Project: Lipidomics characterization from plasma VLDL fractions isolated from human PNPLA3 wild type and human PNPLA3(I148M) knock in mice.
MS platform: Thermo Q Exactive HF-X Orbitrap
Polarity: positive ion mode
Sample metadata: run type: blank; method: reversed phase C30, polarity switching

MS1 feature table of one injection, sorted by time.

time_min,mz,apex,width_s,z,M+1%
18.61,293.270,1.9e5,13,-,-
18.61,309.130,1.9e5,5,-,-
18.62,268.176,2.4e5,107,-,-
18.62,343.224,2.1e5,10,-,-
18.62,221.176,2.0e5,13,-,-
18.62,420.332,2.0e5,7,-,-
18.62,340.332,1.6e5,5,-,-
18.64,684.203,2.6e5,17,-,-
18.64,311.256,2.5e5,12,-,-
18.64,635.636,2.1e5,6,-,-
18.64,406.293,1.6e5,6,-,-
18.65,995.912,4.0e5,4,1,59
18.65,219.086,2.4e5,13,-,-
18.65,280.097,2.3e5,37,-,-
18.65,252.181,1.9e5,27,-,-
18.67,1017.893,3.0e5,7,-,-
18.67,281.172,1.7e5,8,-,-
18.68,230.124,4.7e5,345,-,-
18.68,289.162,2.2e5,97,-,-
18.68,512.301,2.0e5,11,-,-
18.69,339.177,2.4e5,85,-,-
18.69,221.101,2.3e5,6,-,-
18.69,257.136,1.7e5,9,-,-
18.72,341.266,4.4e5,345,-,-
18.72,265.003,3.2e5,344,-,-
18.72,551.541,3.1e5,93,-,-
18.72,409.255,2.7e5,13,-,-
18.72,385.292,2.4e5,4,-,-
18.72,659.514,2.3e5,16,-,-
18.72,269.161,2.3e5,23,-,-
18.72,241.202,2.2e5,10,-,-
18.72,674.700,2.1e5,6,-,-
18.72,268.140,2.1e5,10,-,-
18.72,992.873,1.9e5,5,-,-
18.74,719.649,3.1e5,27,-,-
18.74,205.075,2.7e5,107,-,-
18.74,390.298,2.3e5,7,-,-
18.74,546.285,2.2e5,22,-,-
18.74,372.280,2.1e5,7,-,-
18.74,325.198,1.8e5,15,-,-
18.77,227.187,3.3e5,23,-,-
18.77,229.166,3.3e5,111,-,-
18.77,241.129,2.3e5,6,-,-
18.77,308.243,1.7e5,10,-,-
18.78,210.179,2.1e5,8,-,-
18.78,202.144,2.0e5,8,-,-
18.80,243.156,2.5e5,12,-,-
18.80,716.553,2.2e5,11,-,-
18.80,790.589,2.1e5,5,-,-
18.80,248.187,1.8e5,7,-,-
18.81,646.592,3.2e5,9,-,-
18.81,642.604,2.5e5,5,-,-
18.81,706.593,2.1e5,17,-,-
18.83,443.334,3.7e5,242,-,-
18.83,455.377,3.3e5,196,-,-
18.83,647.559,2.5e5,8,-,-
18.83,518.260,2.3e5,16,-,-
18.83,732.547,2.2e5,11,-,-
18.83,293.197,1.8e5,6,-,-
18.83,703.540,1.5e5,6,-,-
18.84,261.131,4.5e5,277,-,-
18.84,707.491,2.4e5,22,-,-
18.85,670.632,2.6e5,13,-,-
18.85,757.693,2.2e5,4,-,-
18.87,232.154,2.6e5,13,-,-
18.87,489.478,2.4e5,23,-,-
18.87,388.254,2.3e5,23,-,-
18.87,684.203,1.8e5,9,-,-
18.88,607.605,2.5e5,80,-,-
18.88,575.552,2.4e5,12,-,-
18.88,717.670,2.3e5,19,-,-
18.88,268.140,2.1e5,7,-,-
18.88,425.287,2.1e5,25,-,-
18.88,635.636,1.9e5,8,-,-
18.88,227.212,1.8e5,12,-,-
18.90,341.193,2.7e5,23,-,-
18.90,327.178,2.7e5,92,-,-
18.90,469.393,2.6e5,51,-,-
18.91,270.243,3.0e5,130,-,-
18.91,369.298,2.8e5,78,-,-
18.91,231.135,2.5e5,17,-,-
18.91,393.333,2.2e5,9,-,-
18.91,1072.943,2.1e5,19,-,-
18.91,252.181,2.0e5,12,-,-
18.91,629.634,1.9e5,5,-,-
18.93,381.149,2.7e5,21,-,-
18.93,453.325,1.8e5,8,-,-
18.94,744.673,4.5e5,137,-,-
18.94,319.284,2.8e5,37,-,-
18.94,313.117,2.7e5,24,-,-
18.94,579.573,2.5e5,21,-,-
18.94,306.031,2.5e5,27,-,-
18.94,309.203,2.5e5,11,-,-
18.94,282.117,2.1e5,7,-,-
18.94,726.462,2.1e5,5,-,-
18.94,248.045,2.1e5,26,-,-
18.94,261.196,1.7e5,8,-,-
18.96,532.528,4.0e5,101,-,-
18.96,283.224,3.7e5,228,-,-
18.96,766.717,3.3e5,127,-,-
18.96,414.270,2.9e5,38,-,-
18.96,211.180,2.8e5,28,-,-
18.96,241.202,2.3e5,44,-,-
18.96,241.129,2.2e5,15,-,-
18.96,360.180,2.2e5,17,-,-
18.96,1042.927,2.1e5,7,-,-
18.96,420.332,2.0e5,11,-,-
18.96,475.462,1.9e5,8,-,-
18.97,723.517,3.5e5,81,-,-
18.97,295.213,2.2e5,4,-,-
18.97,248.135,2.0e5,18,-,-
18.97,338.108,1.9e5,8,-,-
18.97,283.213,1.8e5,8,-,-
18.99,329.193,2.6e5,23,-,-
18.99,791.689,1.9e5,8,-,-
18.99,293.270,1.9e5,24,-,-
19.00,243.109,3.9e5,244,-,-
19.00,757.693,2.5e5,10,-,-
19.01,350.298,3.3e5,181,-,-
19.01,232.154,2.6e5,30,-,-
19.01,224.834,2.4e5,8,-,-
19.01,243.156,2.4e5,14,-,-
19.01,311.182,1.7e5,7,-,-
19.03,390.298,2.5e5,19,-,-
19.03,221.176,2.1e5,17,-,-
19.04,483.272,2.4e5,22,-,-
19.04,444.323,1.8e5,10,-,-
19.06,430.364,2.8e5,14,-,-
19.06,652.642,2.6e5,25,-,-
19.06,659.514,2.0e5,3,-,-
19.06,272.970,1.7e5,12,-,-
19.07,338.217,1.9e5,7,-,-
19.09,745.697,2.7e5,16,-,-
19.09,311.256,2.4e5,11,-,-
19.09,219.145,2.2e5,10,-,-
19.09,603.618,2.0e5,26,-,-
19.09,266.147,1.9e5,11,-,-
19.09,255.218,1.9e5,15,-,-
19.10,679.635,2.8e5,116,-,-
19.10,248.187,2.5e5,24,-,-
19.10,546.285,2.5e5,10,-,-
19.10,214.050,2.3e5,9,-,-
19.10,837.591,2.0e5,10,-,-
19.10,257.136,1.9e5,10,-,-
19.10,343.224,1.8e5,5,-,-
19.10,210.179,1.7e5,5,-,-
19.12,207.124,4.7e5,218,-,-
19.12,513.420,2.3e5,7,-,-
19.12,320.256,2.0e5,8,-,-
19.12,670.633,2.0e5,10,-,-
19.12,706.642,1.9e5,8,-,-
19.12,680.674,1.9e5,9,-,-
19.12,313.162,1.8e5,10,-,-
19.12,518.513,1.7e5,6,-,-
19.13,309.228,2.8e5,44,-,-
19.13,339.177,2.2e5,18,-,-
19.13,629.635,2.2e5,14,-,-
19.13,407.335,2.2e5,17,-,-
19.13,365.192,2.0e5,9,-,-
19.13,244.140,2.0e5,7,-,-
19.13,230.248,1.9e5,6,-,-
19.13,588.591,1.9e5,16,-,-
19.13,337.234,1.8e5,7,-,-
19.14,732.617,3.3e5,5,-,-
19.14,235.130,2.8e5,222,-,-
19.14,313.996,2.8e5,29,-,-
19.14,265.239,2.3e5,11,-,-
19.14,265.202,2.0e5,7,-,-
19.16,231.159,2.5e5,35,-,-
19.16,452.358,2.2e5,15,-,-
19.16,295.249,2.2e5,13,-,-
19.16,252.145,2.2e5,19,-,-
19.16,393.333,2.1e5,8,-,-
19.16,594.570,2.0e5,10,-,-
19.17,620.621,2.3e5,8,-,-
19.17,730.660,2.3e5,4,-,-
19.17,360.323,2.2e5,11,-,-
19.17,280.176,2.0e5,28,-,-
19.19,437.193,3.2e5,144,-,-
19.19,295.188,3.0e5,102,-,-
19.19,248.124,2.5e5,4,-,-
19.19,241.096,2.5e5,14,-,-
19.19,469.393,2.4e5,23,-,-
19.19,240.145,1.8e5,22,-,-
19.19,649.659,1.7e5,8,-,-
19.20,661.608,4.1e5,126,-,-
19.20,681.593,2.7e5,6,-,-
19.20,224.831,2.6e5,24,-,-
19.20,341.193,2.5e5,21,-,-
19.20,483.272,2.2e5,14,-,-
19.20,684.203,2.1e5,6,-,-
19.20,240.170,1.5e5,5,-,-
19.22,235.155,3.4e5,196,-,-
19.22,287.147,2.5e5,19,-,-
19.22,268.140,2.0e5,11,-,-
19.23,650.631,2.0e5,3,-,-
19.26,308.243,1.6e5,6,-,-
19.28,579.573,2.6e5,22,-,-
19.28,268.176,2.4e5,9,-,-
19.28,311.256,2.4e5,12,-,-
19.28,798.720,1.8e5,8,-,-
19.29,338.108,2.1e5,17,-,-
19.29,420.331,2.0e5,4,-,-
19.30,269.172,3.3e5,335,-,-
19.30,425.366,2.7e5,26,-,-
19.30,323.145,2.5e5,15,-,-
19.30,876.760,2.4e5,14,-,-
19.30,717.670,2.4e5,17,-,-
19.30,730.658,2.3e5,7,-,-
19.30,489.478,2.2e5,7,-,-
19.30,337.234,2.0e5,12,-,-
19.30,664.644,2.0e5,28,-,-
19.30,538.508,1.9e5,10,-,-
19.30,453.398,1.8e5,9,-,-
19.30,425.287,1.7e5,10,-,-
19.32,257.161,2.2e5,31,-,-
19.32,202.144,2.1e5,9,-,-
19.33,791.690,2.4e5,8,-,-
19.33,444.323,2.3e5,15,-,-
19.35,243.156,2.7e5,15,-,-
19.35,815.716,2.6e5,17,-,-
19.35,340.332,2.2e5,17,-,-
19.35,295.213,1.7e5,4,-,-
19.36,546.285,2.6e5,33,-,-
19.36,739.704,2.6e5,36,-,-
19.36,719.650,2.5e5,10,-,-
19.36,309.203,2.2e5,17,-,-
19.36,542.427,2.2e5,14,-,-
19.36,227.187,2.1e5,8,-,-
19.36,265.202,2.1e5,17,-,-
19.36,672.526,1.9e5,12,-,-
19.36,659.514,1.8e5,11,-,-
19.36,248.124,1.8e5,9,-,-
19.38,645.632,2.5e5,11,-,-
19.38,549.517,2.5e5,15,-,-
19.38,620.622,2.5e5,6,-,-
19.38,279.181,2.2e5,30,-,-
19.38,248.135,2.1e5,10,-,-
19.39,631.614,2.4e5,9,-,-
19.39,249.171,2.4e5,62,-,-
19.39,393.333,2.3e5,21,-,-
19.41,574.576,2.2e5,21,-,-
19.41,339.178,1.9e5,4,-,-
19.42,203.139,2.1e5,18,-,-
19.42,227.212,2.0e5,15,-,-
19.42,726.692,2.0e5,8,-,-
19.42,855.787,1.7e5,5,-,-
19.44,249.155,2.6e5,15,-,-
19.44,563.578,2.6e5,29,-,-
19.44,757.693,2.5e5,11,-,-
19.44,294.228,1.9e5,8,-,-
19.44,430.364,1.7e5,8,-,-
19.45,409.312,3.7e5,206,-,-
19.45,603.583,3.0e5,69,-,-
19.45,211.180,2.6e5,30,-,-
19.45,248.045,2.6e5,9,-,-
19.45,408.332,2.1e5,18,-,-
19.45,214.050,2.1e5,22,-,-
19.45,222.171,2.0e5,8,-,-
19.45,540.517,2.0e5,7,-,-
19.45,625.615,1.9e5,11,-,-
19.46,621.622,2.1e5,8,-,-
19.48,202.138,2.6e5,24,-,-
19.48,307.249,2.5e5,11,-,-
19.48,707.492,2.5e5,24,-,-
19.48,406.293,2.4e5,31,-,-
19.48,496.384,2.1e5,5,-,-
19.51,483.272,2.2e5,9,-,-
19.51,221.176,2.1e5,7,-,-
19.51,266.147,1.8e5,6,-,-
19.52,269.160,2.1e5,31,-,-
19.52,283.187,1.9e5,9,-,-
19.54,239.080,2.9e5,268,-,-
19.54,313.996,2.7e5,9,-,-
19.54,283.213,2.3e5,33,-,-
19.54,798.720,2.1e5,12,-,-
19.55,313.162,2.7e5,9,-,-
19.55,702.732,2.3e5,6,-,-
19.57,740.578,3.1e5,155,-,-
19.57,241.096,2.3e5,20,-,-
19.58,313.117,2.6e5,49,-,-
19.58,745.697,2.6e5,12,-,-
19.58,282.117,2.5e5,31,-,-
19.58,243.156,2.4e5,20,-,-
19.58,659.514,2.4e5,10,-,-
19.58,469.393,2.3e5,7,-,-
19.60,414.270,2.6e5,24,-,-
19.60,205.075,2.5e5,7,-,-
19.60,248.135,2.2e5,11,-,-
19.60,591.609,1.9e5,10,-,-
19.61,991.870,2.6e5,5,-,-
19.61,210.160,2.4e5,19,-,-
19.61,983.984,2.1e5,5,-,-
19.61,244.140,2.1e5,13,-,-
19.61,232.154,2.0e5,6,-,-
19.61,294.939,2.0e5,7,-,-
19.62,254.161,1.9e5,11,-,-
19.64,603.619,2.9e5,22,-,-
19.64,280.096,2.2e5,16,-,-
19.64,268.140,2.1e5,11,-,-
19.64,594.571,2.0e5,11,-,-
19.64,311.182,2.0e5,15,-,-
19.65,231.159,2.6e5,19,-,-
19.65,649.657,2.3e5,14,-,-
19.65,518.260,2.3e5,16,-,-
19.65,287.146,2.2e5,15,-,-
19.65,621.623,2.2e5,6,-,-
19.65,538.510,2.1e5,9,-,-
19.65,291.254,1.9e5,13,-,-
19.65,360.180,1.6e5,6,-,-
19.67,407.335,2.6e5,27,-,-
19.67,733.723,2.5e5,10,-,-
19.67,790.590,2.5e5,10,-,-
19.67,694.690,2.4e5,18,-,-
19.67,341.193,2.4e5,17,-,-
19.67,688.521,2.3e5,14,-,-
19.67,680.674,2.2e5,18,-,-
19.67,444.323,1.9e5,9,-,-
19.68,313.996,2.8e5,32,-,-
19.68,268.176,2.4e5,40,-,-
19.68,231.135,2.4e5,8,-,-
19.68,707.492,2.2e5,9,-,-
19.68,726.692,2.0e5,8,-,-
19.70,605.548,2.9e5,16,-,-
19.70,760.755,2.7e5,4,1,66
19.70,786.826,2.1e5,12,-,-
19.70,202.144,1.9e5,26,-,-
19.71,209.154,3.6e5,196,-,-
19.71,639.630,2.0e5,7,-,-
19.73,606.581,3.2e5,16,-,-
19.73,672.526,1.8e5,16,-,-
19.74,684.203,2.2e5,14,-,-
19.74,241.129,2.1e5,31,-,-
19.76,551.241,4.3e5,204,-,-
19.76,579.573,2.6e5,18,-,-
19.76,203.139,2.5e5,44,-,-
19.76,319.284,2.3e5,15,-,-
19.76,991.869,2.2e5,5,-,-
19.76,761.221,2.1e5,11,-,-
19.76,618.562,2.0e5,4,-,-
19.77,726.611,4.2e5,273,-,-
19.77,223.118,3.6e5,232,-,-
19.77,740.702,3.6e5,132,-,-
19.77,563.578,2.9e5,12,-,-
19.77,272.970,2.1e5,14,-,-
19.79,309.228,3.0e5,70,-,-
19.79,212.149,2.5e5,39,-,-
19.79,280.176,2.4e5,10,-,-
19.79,279.181,2.4e5,8,-,-
19.79,283.213,2.2e5,5,-,-
19.79,266.147,2.1e5,11,-,-
19.79,325.198,2.0e5,6,-,-
19.79,255.218,1.8e5,10,-,-
19.80,309.130,2.7e5,7,-,-
19.80,265.202,2.2e5,21,-,-
19.83,261.066,2.2e5,19,-,-
19.83,257.136,1.9e5,12,-,-
19.83,453.325,1.9e5,30,-,-
19.84,542.427,2.3e5,12,-,-
19.86,494.476,2.9e5,11,-,-
19.86,265.166,2.8e5,89,-,-
19.86,205.075,2.8e5,28,-,-
19.86,307.249,2.3e5,9,-,-
19.86,308.243,2.2e5,14,-,-
19.86,983.984,2.2e5,6,-,-
19.88,660.609,4.1e5,67,-,-
19.88,620.622,3.0e5,11,-,-
19.88,678.663,2.8e5,16,-,-
19.88,295.188,2.7e5,19,-,-
19.88,452.358,2.5e5,9,-,-
19.88,681.593,2.4e5,37,-,-
19.88,339.177,2.3e5,18,-,-
19.88,406.293,2.2e5,18,-,-
19.88,248.187,2.1e5,19,-,-
19.89,748.524,3.7e5,180,-,-
19.89,717.670,3.1e5,26,-,-
19.89,631.614,2.9e5,19,-,-
19.89,237.133,2.7e5,157,-,-
19.89,947.912,2.6e5,11,-,-
19.89,388.254,2.5e5,59,-,-
19.89,231.135,2.2e5,7,-,-
19.89,385.292,2.1e5,8,-,-
19.89,246.121,1.9e5,5,-,-
19.90,301.162,2.9e5,93,-,-
19.90,622.601,2.8e5,19,-,-
19.90,259.140,2.7e5,176,-,-
19.90,680.674,2.6e5,9,-,-
19.90,241.202,2.2e5,7,-,-
19.92,260.135,2.8e5,134,-,-
19.92,409.198,2.7e5,60,-,-
19.92,787.689,2.5e5,14,-,-
19.92,1072.943,2.4e5,17,-,-
19.92,340.332,2.3e5,5,-,-
19.92,425.366,2.2e5,5,-,-
19.92,248.135,2.0e5,6,-,-
19.93,546.544,4.3e5,42,-,-
19.93,635.637,3.5e5,84,-,-
19.93,325.161,3.2e5,242,-,-
19.93,661.609,3.2e5,7,-,-
19.93,345.188,3.0e5,151,-,-
